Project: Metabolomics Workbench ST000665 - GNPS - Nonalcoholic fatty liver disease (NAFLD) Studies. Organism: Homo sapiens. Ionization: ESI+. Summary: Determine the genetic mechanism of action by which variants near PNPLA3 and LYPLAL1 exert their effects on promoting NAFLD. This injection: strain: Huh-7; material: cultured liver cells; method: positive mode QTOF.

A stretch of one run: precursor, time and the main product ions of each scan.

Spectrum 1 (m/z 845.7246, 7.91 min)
184.074 233
666.627 17
769.663 10
787.593 88
787.665 999
827.664 12
828.675 15
828.707 11

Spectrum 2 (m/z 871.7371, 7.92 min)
184.074 197
813.681 999
871.729 128

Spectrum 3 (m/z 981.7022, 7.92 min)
184.073 145
697.563 13
787.666 999
813.676 12
981.693 171

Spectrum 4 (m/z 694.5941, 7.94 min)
83.087 11
88.077 37
100.114 220
253.258 16
313.272 24
313.292 13
314.285 18
315.267 12
341.305 12
407.252 27
552.493 16
579.537 999
634.464 25
659.508 17
677.481 85
677.614 13
677.663 17

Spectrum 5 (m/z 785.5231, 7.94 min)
184.074 120
217.018 39
252.270 11
264.269 171
265.273 118
282.280 20
283.284 12
575.598 19
586.596 22
587.594 119
589.612 27
591.496 36
604.602 84
605.606 433
622.614 13
623.615 53
766.651 17
767.658 999
785.527 32

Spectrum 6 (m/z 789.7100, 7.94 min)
86.098 12
125.001 36
184.074 999
185.077 315
186.078 87
195.037 70
771.664 42
787.117 42

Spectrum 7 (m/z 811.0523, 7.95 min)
184.073 25
252.269 24
264.270 325
282.281 34
600.604 28
612.609 176
614.622 29
627.588 31
630.618 510
648.630 50
669.583 10
751.581 44
792.672 999
793.682 24

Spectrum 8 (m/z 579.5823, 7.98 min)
266.254 20
282.279 57
295.311 299
296.295 955
299.304 22
309.326 360
310.311 999
313.323 323
323.346 23
324.326 59
327.337 357
341.354 20
561.570 57
577.739 19

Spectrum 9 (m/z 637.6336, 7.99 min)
121.102 17
135.118 16
159.117 12
173.133 11
205.195 41
206.200 22
239.236 15
240.241 13
257.248 16
258.250 13
261.225 12
262.226 15
271.242 77
272.247 74
289.253 133
290.256 140
312.275 10
313.275 999
314.278 952
335.258 12
336.261 14
337.278 21
338.277 21
339.290 51
340.293 66
341.306 52
342.310 61
363.289 151
364.292 207
367.319 15
368.321 18
601.523 12
602.522 724
620.532 289

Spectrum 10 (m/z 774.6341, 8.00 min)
184.074 190
195.037 11
633.579 999

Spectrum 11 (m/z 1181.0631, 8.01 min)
285.244 15
313.274 452
339.290 292
341.304 30
551.502 483
569.513 63
577.517 660
586.539 350
595.528 163
612.554 999
1181.060 200

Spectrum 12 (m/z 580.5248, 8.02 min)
267.261 26
282.280 55
283.282 86
295.311 238
296.295 999
297.299 740
299.308 46
309.326 232
310.312 837
311.314 711
313.322 254
314.323 253
323.342 28
324.329 79
325.332 88
327.338 248
328.343 283
342.360 26
562.555 25
562.580 61
578.704 26

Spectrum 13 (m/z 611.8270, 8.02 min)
95.087 11
239.237 24
247.243 12
257.248 18
265.254 29
311.258 61
312.263 31
313.274 638
339.290 665
340.292 36
341.306 55
575.674 12
576.505 85
577.518 999
595.528 77

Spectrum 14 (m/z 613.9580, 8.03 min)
57.073 13
69.072 11
71.088 14
81.072 14
83.087 15
95.087 21
97.103 11
109.103 14
121.102 16
123.118 12
135.118 18
149.133 11
239.238 28
240.242 20
247.243 13
248.247 14
257.249 20
258.252 15
265.254 29
266.257 27
311.260 60
312.264 70
313.275 805
314.278 821
315.282 14
339.290 707
340.294 845
341.305 73
342.310 79
576.671 26
577.521 40
578.521 999
579.529 70
596.533 122

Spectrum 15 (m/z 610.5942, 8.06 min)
109.101 13
121.100 14
135.115 23
149.130 11
177.162 16
219.213 18
237.219 12
247.239 14
265.245 26
270.239 75
270.252 37
310.251 11
311.258 556
311.287 28
311.320 14
313.274 140
337.272 94
337.296 11
339.289 826
340.297 11
341.306 92
575.504 999
575.544 19
577.516 40
592.577 20
593.512 100
593.584 58
603.535 49
608.608 20
610.597 46

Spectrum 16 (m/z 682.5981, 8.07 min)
59.062 57
59.973 5
62.063 24
70.070 7
83.084 6
88.077 303
88.107 12
100.115 34
175.154 7
201.163 8
265.254 6
271.243 15
282.280 12
313.283 16
339.291 180
340.291 13
341.303 65
367.332 7
383.303 29
592.378 9
603.536 15
604.539 39
605.546 35
608.385 17
609.406 39
621.550 13
622.562 22
638.581 9
646.635 25
647.555 86
664.619 99
665.450 65
682.599 999

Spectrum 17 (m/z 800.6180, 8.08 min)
184.073 107
659.596 999
782.676 15
800.626 819

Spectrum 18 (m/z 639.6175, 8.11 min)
81.071 14
83.087 16
95.087 19
97.102 14
109.102 16
121.101 31
135.117 37
136.120 14
149.132 24
247.242 35
248.245 36
265.252 87
266.256 72
311.257 17
312.261 18
313.274 21
314.277 19
338.211 22
339.288 763
340.291 820
341.072 20
341.350 17
341.784 17
366.309 16
367.321 17
368.324 23
602.605 34
603.534 91
604.533 999
605.571 26
605.797 14
605.940 21
606.148 68
606.340 14
606.522 24
622.545 187

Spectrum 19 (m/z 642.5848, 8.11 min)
265.251 12
266.257 17
267.258 19
339.288 133
340.292 326
341.295 487
342.298 422
343.300 155
368.315 11
604.536 65
605.542 106
606.543 73
607.546 999
624.564 16
625.554 106
642.581 774

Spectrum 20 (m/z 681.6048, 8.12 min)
59.063 500
60.066 41
339.293 113
340.290 62
382.309 45
440.219 19
495.268 20
496.257 94
551.322 37
552.332 98
603.537 91
604.536 135
608.401 187
622.539 40
663.570 41
663.629 35
664.456 479
664.502 70
664.573 26
679.405 18
681.604 999

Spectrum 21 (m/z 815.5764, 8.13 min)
86.098 15
116.968 30
125.000 34
184.074 999
185.076 95
186.078 31
195.036 523
797.682 29
813.081 47

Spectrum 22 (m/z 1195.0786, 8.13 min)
184.074 55
185.076 11
283.229 11
299.258 41
311.256 60
313.275 411
327.290 153
339.291 141
341.305 108
551.490 12
565.517 419
574.481 16
574.508 30
577.520 814
583.535 90
595.526 90
600.556 435
600.594 40
612.556 999
626.593 35
816.627 23
816.657 37
816.678 21
1177.840 71
1195.076 222

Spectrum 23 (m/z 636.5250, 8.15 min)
59.063 27
109.103 33
123.116 19
131.082 31
147.120 27
205.195 23
245.238 45
261.220 19
262.255 46
263.241 39
264.270 170
265.258 29
270.236 19
271.241 49
289.253 97
310.322 47
311.264 121
311.295 63
313.274 650
337.274 254
339.290 664
341.306 118
363.291 142
365.308 45
367.287 40
367.324 28
369.334 33
537.524 27
588.608 32
599.583 73
600.611 69
601.519 999
603.534 102
618.613 577
619.525 237
619.549 62

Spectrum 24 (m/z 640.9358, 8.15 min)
135.117 10
248.246 10
265.251 18
266.256 23
313.272 16
314.277 25
315.280 14
339.290 347
340.293 659
341.297 473
342.308 10
366.310 15
367.313 16
603.536 30
604.538 32
605.540 999
623.553 104

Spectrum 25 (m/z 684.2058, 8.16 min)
73.048 11
147.065 11
149.042 9
207.032 27
221.085 51
223.070 6
225.040 6
266.999 27
281.051 34
295.106 6
339.290 28
341.018 199
355.070 148
359.032 18
370.272 9
371.092 5
377.304 7
397.370 9
400.983 19
415.035 6
427.737 6
429.090 262
445.111 8
475.009 10
489.063 14
667.186 12
667.539 7
681.984 7
682.041 8
684.201 999

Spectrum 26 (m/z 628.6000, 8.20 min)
250.253 18
262.254 183
280.264 31
313.271 17
314.278 19
315.278 12
327.290 156
328.294 277
329.296 177
339.290 132
340.294 265
341.296 187
354.310 20
355.314 20
591.534 28
592.535 35
593.541 999
598.591 12
610.594 44
611.551 83
628.592 653

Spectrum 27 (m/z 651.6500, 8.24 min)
59.063 304
257.228 7
258.230 5
275.238 11
276.243 12
309.327 20
310.311 31
327.290 27
327.337 18
328.293 27
341.306 67
342.310 68
349.275 11
350.278 15
593.598 150
616.538 67
633.628 7
634.545 31
649.573 20
651.649 999

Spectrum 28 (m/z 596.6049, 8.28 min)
256.263 10
266.285 10
284.295 22
302.309 15
309.327 28
310.321 107
311.257 5
311.316 223
312.318 195
313.322 66
327.338 18
328.342 54
329.345 52
330.348 25
339.351 6
340.349 6
368.390 5
560.580 12
578.505 7
578.586 161
596.605 999

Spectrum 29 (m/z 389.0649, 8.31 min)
116.969 317
134.980 44
152.990 19
195.037 999
329.011 14
371.056 175
389.064 45

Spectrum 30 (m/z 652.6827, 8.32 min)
59.063 17
121.102 11
135.118 15
247.242 11
265.253 22
279.269 23
311.259 15
313.273 17
325.274 83
327.290 67
339.290 726
353.305 706
355.320 14
365.305 45
367.321 89
379.319 13
381.337 16
615.572 14
617.547 999
635.560 140

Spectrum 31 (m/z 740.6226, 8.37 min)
95.086 11
121.102 10
243.213 8
287.239 12
297.264 8
313.274 19
339.287 30
341.279 9
363.290 23
365.306 28
367.320 74
369.357 13
389.308 26
391.320 24
413.312 21
415.318 13
417.334 21
419.351 26
423.368 10
439.342 23
441.337 30
453.348 8
467.374 359
495.410 41
546.524 14
551.504 181
565.533 12
597.480 9
599.508 214
657.537 14
658.546 120
658.580 12
697.467 11
705.582 149
723.592 224
740.626 999

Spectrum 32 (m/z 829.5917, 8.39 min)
116.969 27
184.074 999
185.076 83
186.077 31
195.036 442
631.621 25
632.629 25
649.629 24
688.625 66
794.685 55
811.688 114
812.699 52

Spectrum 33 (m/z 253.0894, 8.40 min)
59.064 413
88.938 24
114.953 26
116.969 699
134.979 60
152.988 30
193.005 12
195.037 999
253.090 96

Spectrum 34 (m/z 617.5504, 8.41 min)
95.087 12
109.103 11
250.256 43
251.257 32
262.252 94
263.258 70
269.274 12
279.273 11
280.265 18
281.266 15
285.275 15
313.274 138
314.278 211
315.280 227
316.283 105
341.305 113
342.310 187
343.312 230
344.315 126
579.540 29
580.542 53
581.545 54
582.543 999
599.594 142
600.558 62

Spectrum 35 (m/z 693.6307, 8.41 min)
59.063 202
121.102 25
147.117 26
160.122 24
219.203 27
220.215 24
300.278 73
301.276 39
317.289 27
318.296 66
319.291 65
339.289 214
340.294 438
341.295 405
342.300 157
367.325 28
368.326 63
391.323 128
392.331 216
393.327 354
394.335 241
395.326 59
396.315 29
424.359 30
578.522 168
584.534 38
593.592 34
594.604 157
602.531 24
617.628 37
656.567 53
657.558 29
657.580 57
658.577 999
675.578 53
676.586 947

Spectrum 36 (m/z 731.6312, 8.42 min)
59.064 181
177.109 5
184.073 114
185.080 16
195.037 8
323.235 7
341.309 6
590.525 12
590.577 20
590.607 7
635.499 5
695.525 19
695.553 16
729.260 5
729.339 7
731.623 999

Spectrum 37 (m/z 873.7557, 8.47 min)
184.073 205
654.615 15
778.609 32
815.698 999
837.693 13
873.752 132

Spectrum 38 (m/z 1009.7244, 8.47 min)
184.073 129
815.698 999
1009.729 239

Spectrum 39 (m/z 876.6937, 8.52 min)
184.073 317
253.090 16
575.507 18
577.519 194
603.536 93
605.542 17
735.627 999
818.690 92

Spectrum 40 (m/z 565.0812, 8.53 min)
116.969 36
134.979 12
184.855 12
195.037 252
268.951 26
295.000 17
310.999 51
329.007 143
353.044 41
369.878 12
371.055 999
565.084 95
